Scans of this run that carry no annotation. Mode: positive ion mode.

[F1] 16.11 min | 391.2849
major, over 20%: [113.0927 149.0071 261.1052 279.2189 373.3239]
minor, up to 20%: [167.0375 195.2090 331.3321 346.3692 355.3478 374.3381]

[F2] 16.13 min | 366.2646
major, over 20%: [348.3203 349.3295]
minor, up to 20%: [109.1176 162.1408 212.2291 233.1740 237.2535 240.2711 252.2562 260.1954 279.2377 280.9202 293.0769 305.2355 306.2737 307.3584 308.3002 309.1179 318.8332 321.3885 323.2363 324.9883 330.3831 331.3649 334.2249 336.2741 340.1753 351.0309]

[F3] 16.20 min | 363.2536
major, over 20%: [149.0234 251.0468 307.1095]
minor, up to 20%: [106.9589 109.1014 121.1015 123.1174 128.9520 216.8151 312.7651 320.8251 348.1832 363.2555]

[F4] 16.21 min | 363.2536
major, over 20%: [99.1380 149.0526 247.1162 307.2302 345.3039]
minor, up to 20%: [233.2641 248.1314 265.3038 300.0803 303.2156 304.1356 305.3041 308.3120 320.3138 321.1989 346.3710]

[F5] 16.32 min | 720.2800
major, over 20%: [675.4885 702.0911 702.9205 703.5825 711.5555]
minor, up to 20%: [216.2094 401.3075 421.8749 566.5541 582.6620 605.7715 612.4559 616.2777 617.3696 621.6048 622.4076 635.6139 646.4043 653.4414 659.0427 660.4523 662.6182 663.4641 666.5739 674.7931 676.3253 677.1412 712.6462]

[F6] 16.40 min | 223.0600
major, over 20%: [177.0856 205.1794 207.0745]
minor, up to 20%: [111.0272 123.1235 133.0930 135.1429 149.0955 163.1068 165.1589 181.1819 182.0483 187.2266 206.1736 207.9755 208.9680]

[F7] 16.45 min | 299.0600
major, over 20%: [95.0856 97.0656 97.1014 100.0471 100.9840 111.0448 123.1168 199.0738 204.9181 214.8892 263.2390 268.2613]

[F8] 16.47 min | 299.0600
major, over 20%: [263.3106 281.3302]
minor, up to 20%: [95.0934 135.1526 143.1302 159.8323 169.1742 175.0515 179.1905 183.1701 185.1758 199.2151 211.2296 212.0390 221.1523 233.2878 239.1729 241.2762 243.2600 245.2509 254.3039 257.2305 267.2864 271.2303 283.1925]

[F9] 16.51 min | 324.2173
major, over 20%: [306.3656 307.3086]
minor, up to 20%: [163.0457 167.1931 195.2447 197.9357 212.2579 266.2210 278.2894 294.3410]

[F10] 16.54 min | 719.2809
major, over 20%: [385.3336 581.7397 621.5309 659.6555 674.7090 675.4852 684.5033 700.9059 701.6482 702.6261 710.4792 711.1010]
minor, up to 20%: [413.9437 437.4402 463.3594 494.2856 603.9590 605.6082 610.4738 616.4906 617.4160 637.7194 646.5947 660.6035 661.5034 683.5754 689.4586 699.0233]

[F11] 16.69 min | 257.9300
major, over 20%: [223.2436 240.2275 241.2007]
minor, up to 20%: [131.0569 139.1543 158.0298 173.1103 183.2150 195.2486 197.1924 198.2185 213.1868 217.1826 226.2677 235.8370 242.1714]

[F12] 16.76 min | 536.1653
major, over 20%: [149.0448 281.0510 299.0615 344.9761 415.0364]
minor, up to 20%: [133.0862 147.0655 167.0553 193.0492 221.0839 223.0635 225.0425 239.0940 326.9658 341.0180 355.0706 359.0279]

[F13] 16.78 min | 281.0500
major, over 20%: [151.0981 205.2244 206.1226 207.1420 245.2254 263.2092]
minor, up to 20%: [111.0238 123.1560 125.1546 135.0952 141.1430 149.0701 150.0188 155.1523 165.1727 175.1918 179.2131 185.2221 208.0003 221.2780 223.2269 225.2052 235.2991 236.0760 239.1190 245.9451 249.2480 264.2267]

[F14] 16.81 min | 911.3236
major, over 20%: [701.4565 745.9808 773.9020 793.6998 794.7125 823.3732 826.4611 848.8105 851.7096 867.3942 875.8521 879.5095 881.0658 893.5941 894.6014]
minor, up to 20%: [451.3676 546.4016 552.3658 689.5476 727.4705 737.5873 789.8380 808.2151 818.1877 830.8651 835.4789 859.3242 878.9026]

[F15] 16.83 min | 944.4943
major, over 20%: [493.3320 741.5673 759.5634 777.5325 909.5684 927.5035]
minor, up to 20%: [325.3353 327.3044 419.3928 475.4263 524.3442 549.2568 611.5670 618.5105 643.5642 683.4823 737.5826 815.5970 833.5208 881.4340 883.5677 884.5616 891.7318 900.3505 901.3918 914.1215 926.3248 928.1606]

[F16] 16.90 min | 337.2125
major, over 20%: [123.1073 221.1895 227.2077 249.2174 263.2349 279.2237 291.3457 295.2168 301.3301 309.3807 320.2872]
minor, up to 20%: [111.0642 119.1031 125.0676 149.1240 166.9729 177.1887 209.2308 219.2225 233.2152 245.2977 265.2492 274.1934 294.1923 303.3684 305.2515 321.2126 328.3219]

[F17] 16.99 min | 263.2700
major, over 20%: [132.1383]
minor, up to 20%: [245.2261]

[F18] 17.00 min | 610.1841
major, over 20%: [221.0841 285.0099 355.0699]
minor, up to 20%: [149.0449 167.0554 225.0424 239.0948 266.9989 281.0512 299.0619 344.9765 400.9841 415.0371 418.9947 489.0566]

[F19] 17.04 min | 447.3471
major, over 20%: [141.1060 289.0828 307.1890 429.3231 431.2131 447.3536]
minor, up to 20%: [85.1141 123.1305 149.0776 305.2876 347.2431 359.3763 360.2874 374.4161 384.6849 385.3100 387.1746 389.3940 390.3084 401.3588 402.1303 403.4135 406.1976 411.2414 412.4127 430.3741 438.3286 439.2193]

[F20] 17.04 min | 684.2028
major, over 20%: [149.0448 221.0839 225.0424 285.0096 299.0615 341.0177 355.0696 359.0282]
minor, up to 20%: [147.0650 167.0552 207.0315 223.0632 239.0948 266.9987 281.0505 324.9867 342.9972 344.9731 400.9850 418.9944 429.0901 475.0048 684.2072]

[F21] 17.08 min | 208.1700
major, over 20%: [100.0922 149.0828 151.1728 166.1797 167.1061 190.2137]
minor, up to 20%: [95.0719 113.0232 122.1389 134.1398 148.0197 150.1510 168.0743 173.1631 180.1634]

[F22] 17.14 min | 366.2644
major, over 20%: [306.2343 309.0727 348.3886]
minor, up to 20%: [125.1514 128.1497 135.0875 155.1154 178.1734 202.2096 233.1431 253.8123 267.1931 269.2083 278.2838 285.2349 292.1137 297.3420 303.3504 307.1829 310.8663 321.7471 323.1562 334.3736 340.2557 357.2977]

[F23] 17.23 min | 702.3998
major, over 20%: [535.3757 685.5626]
minor, up to 20%: [177.1586 327.1992 457.3557 475.4062 493.3922 503.5275 530.9213 561.6292 569.5106 573.4559 597.9686 604.7014 617.2079 628.5815 641.3188 643.4722 667.4285 683.8270 684.6255 686.3898 694.4328]

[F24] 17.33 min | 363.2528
major, over 20%: [149.0232 251.0463 307.1090]
minor, up to 20%: [93.0697 109.1015 121.1013 123.1164]

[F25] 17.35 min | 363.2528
major, over 20%: [99.0924 247.1817 307.1500 345.2447]
minor, up to 20%: [149.0054 161.1965 181.0526 195.0450 207.2428 232.8047 245.7189 251.2104 265.2046 284.8688 289.2129 300.7120 303.2801 303.9896 305.0814 308.1491 317.2663 319.3732 321.2262 327.1944 328.2446 336.1294 346.2275 347.1600]

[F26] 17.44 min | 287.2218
major, over 20%: [177.0674]
minor, up to 20%: [95.0856 97.0051 97.0645 98.9843 101.0602 109.1015 111.0204 123.1173 125.0002 128.9537 149.1328 159.1151 160.9765 162.9728 171.1161 178.0700 189.1630 201.1646 202.9224 215.1790 224.9661 231.1749 269.1503 269.1890 269.2262]

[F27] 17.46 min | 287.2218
major, over 20%: [227.2589 245.2653 269.3175 270.2685]
minor, up to 20%: [137.0678 145.1828 147.1316 159.1316 165.0691 169.1919 173.1588 177.1230 178.1129 184.2343 186.2373 187.1887 199.1787 203.1994 206.0777 216.1683 222.8018 225.1516 226.2609 241.2358 246.2148 252.2003 257.1531 271.2724]

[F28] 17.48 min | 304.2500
major, over 20%: [91.0542 128.9534 212.2368 215.1276 244.1805 286.2234]
minor, up to 20%: [117.8742 134.9921 151.8185 164.1531 193.0140 202.0210 206.1901 219.1738 274.0793 280.8866 286.1776]

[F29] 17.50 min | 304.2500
major, over 20%: [244.2737 262.1411 286.2783 287.2361]
minor, up to 20%: [104.1341 128.1010 135.1326 138.1145 160.2063 181.1151 190.0425 197.1809 212.2723 214.1938 215.2754 220.1911 221.1927 223.0333 227.1552 234.2708 243.1401 245.2397 246.2061 256.1553 258.1904 259.2895 269.1992 276.2993]

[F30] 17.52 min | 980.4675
major, over 20%: [493.3186 511.2766 777.5129 795.4703]
minor, up to 20%: [209.0604 227.0415 569.4642 737.4482 895.4489 945.6851 961.9703 962.8671 963.6333]

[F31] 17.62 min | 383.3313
major, over 20%: [247.3063 323.2873 365.2525]
minor, up to 20%: [157.1870 163.1619 191.1380 211.1988 213.1790 215.2015 229.2406 251.1136 253.1773 255.1477 259.3030 267.2640 271.3384 273.3299 297.2094 299.0671 324.1511 325.3479 327.2118 337.2169 339.2097 341.2434 347.3062 355.2868 366.2404]

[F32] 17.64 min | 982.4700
major, over 20%: [493.3135 494.3359 513.3922 777.5602 779.5406 797.4752 965.4989]
minor, up to 20%: [227.1494 228.0643 229.1317 431.3848 495.4298 511.2715 512.4055 737.4668 776.6671 778.6959 796.5592 815.5867 865.8953 895.3911 896.5081 897.5128 922.1451 933.3335 939.5449 964.4082 967.5642]

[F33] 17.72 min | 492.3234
major, over 20%: [474.5482 475.3922 483.9117]
minor, up to 20%: [135.1378 279.1199 325.2227 392.8979 429.2708 432.3750 434.3672 447.5046 449.2220 484.5462]

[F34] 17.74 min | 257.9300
major, over 20%: [198.2013 240.2688 241.2696]
minor, up to 20%: [107.1406 161.1714 165.1089 171.1410 195.0366 199.1510 200.2349 213.1890 214.2260 215.2469 216.1758 217.0229 223.1954 224.1072 228.2308 230.2520 239.2548]

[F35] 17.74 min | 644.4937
major, over 20%: [133.0859]
minor, up to 20%: [97.1006 110.9316 111.1166 117.0910 119.9310 122.0641 177.1116 184.0743 187.1830 203.1215 305.9290 358.8974 369.7006 447.5141 451.8730 499.9790 547.7589 549.0792 575.3815]

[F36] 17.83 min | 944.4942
major, over 20%: [927.5447]
minor, up to 20%: [325.3401 327.3544 475.3898 493.3356 569.3638 623.4714 643.5105 741.4978 759.4973 777.5522 815.5614 909.4893 928.3627]

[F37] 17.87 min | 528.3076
major, over 20%: [387.4392 510.4154]
minor, up to 20%: [313.2850 465.2785 485.4112 511.5244 520.2325]

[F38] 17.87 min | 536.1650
major, over 20%: [149.0448 281.0510 299.0616 344.9761 415.0368]
minor, up to 20%: [133.0858 147.0656 167.0554 193.0494 221.0838 223.0633 225.0430 239.0949 281.1656 283.0302 326.9656 341.0176 355.0694 358.8448 359.0278 417.8570]

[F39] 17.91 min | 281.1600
major, over 20%: [205.0977 206.0619 207.0921 263.2166]
minor, up to 20%: [111.1375 123.1352 135.1676 137.1676 141.1429 149.1372 150.0862 151.0132 155.0907 163.1982 179.1809 193.1919 197.2102 221.1214 222.2231 223.2193 225.2209 235.2954 237.2678 239.2520 249.2298 264.2478]

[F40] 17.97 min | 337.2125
major, over 20%: [277.1900 319.3204]
minor, up to 20%: [109.0996 123.1218 139.1391 153.1068 163.1052 167.0465 191.1944 210.0881 217.1628 220.2148 223.2743 237.2847 249.2098 274.3379 279.2547 280.2410 281.3415 294.0583 295.3477 296.2409 301.3143 309.3458]

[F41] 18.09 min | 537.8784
major, over 20%: [149.0447 281.0508 283.0477 299.0618 301.0586 322.9131 360.8390 417.0338 419.8519 478.8646]
minor, up to 20%: [132.9297 133.0864 151.0406 167.0561 178.0762 223.8892 256.9115 263.8981 282.0530 283.1625 300.0628 304.9041 344.9726 346.9746 361.0256 416.0392 435.8550 479.8655]

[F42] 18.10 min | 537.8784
major, over 20%: [505.1803 520.4631 521.2528]
minor, up to 20%: [281.1860 282.1408 283.1316 419.9359 475.5457 477.9832 478.9497 479.8222 494.1458 495.0440 504.2642 519.6728 529.0912]

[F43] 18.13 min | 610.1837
major, over 20%: [149.0447 221.0839 239.0944 281.0509 285.0094 299.0614 355.0694 400.9843]
minor, up to 20%: [147.0653 167.0551 184.0730 225.0426 266.9987 268.9760 326.9661 339.0404 341.0169 344.9761 359.0272 415.0362 418.9948]

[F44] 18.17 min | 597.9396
major, over 20%: [579.8475 580.6128 581.5060]
minor, up to 20%: [255.1483 335.3036 343.6697 349.8858 369.1364 371.3209 415.3566 456.3303 458.7223 462.3275 473.8614 493.5135 513.1276 515.2466 522.4249 538.5276 539.2765 540.2020 553.5573 554.3322 562.4011 565.4187 570.9791 582.1277 592.0562]

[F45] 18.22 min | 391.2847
major, over 20%: [113.1102 149.0178 167.0681 279.1911]
minor, up to 20%: [149.8756 261.1820 355.2823 363.4391 373.3605 374.2119]

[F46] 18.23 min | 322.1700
major, over 20%: [265.0970 322.1673]
minor, up to 20%: [239.0938]

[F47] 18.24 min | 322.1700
major, over 20%: [252.1626 265.1249 304.3539 305.3286 308.2341]
minor, up to 20%: [223.2471 237.0979 239.1128 253.2543 262.2163 266.0682 277.2892 279.3025 286.3243 287.2770 303.3576]

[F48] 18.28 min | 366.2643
major, over 20%: [306.2982 307.2203 321.3307 348.2982 349.3975]
minor, up to 20%: [108.0895 110.9738 123.1414 152.0739 160.1709 223.2286 229.1496 234.2139 249.2702 263.2007 269.2744 277.2282 278.1807 282.0502 295.3646 303.3708 308.3462 309.1801 310.3728 322.3758 324.2490 330.3910 340.2930]

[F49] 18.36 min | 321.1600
major, over 20%: [265.1289 303.3121]
minor, up to 20%: [149.1768 165.1905 187.2192 209.0703 222.2078 237.2688 239.2234 245.2782 249.2688 261.1648 266.2800 267.2395 275.2230 277.3412 279.1616 289.3439 293.1653 304.2910 305.3245]

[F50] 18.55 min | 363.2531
major, over 20%: [149.0233 251.0468]
minor, up to 20%: [95.0852 109.1015 116.1417 121.1028 123.0806 123.1165 137.0960 140.0780 156.9088 195.1913 244.1038 249.0965 307.1098 318.2785 345.2952 363.2519]

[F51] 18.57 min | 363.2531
major, over 20%: [99.0428 247.1136 307.2312 345.3040]
minor, up to 20%: [149.0919 195.1584 229.0923 258.0276 265.2697 303.1625 304.2215 305.1232 327.3429 346.2303 347.1760]

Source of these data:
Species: Mus musculus; MERS coronavirus
MS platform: LTQ Orbitrap Velos
Material: lung
Time: day 7
Treatment: icMERS-CoV MA1 infection, 5x10^4 pfu
Method: lipidomics LC-MS/MS positive mode, LTQ Orbitrap Velos, HSS T3
Strain: C57BL/6J-hDPP4
Dose: 5x10^4 pfu
Data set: Mouse lung lipidome response to an icMERS coronavirus MM001
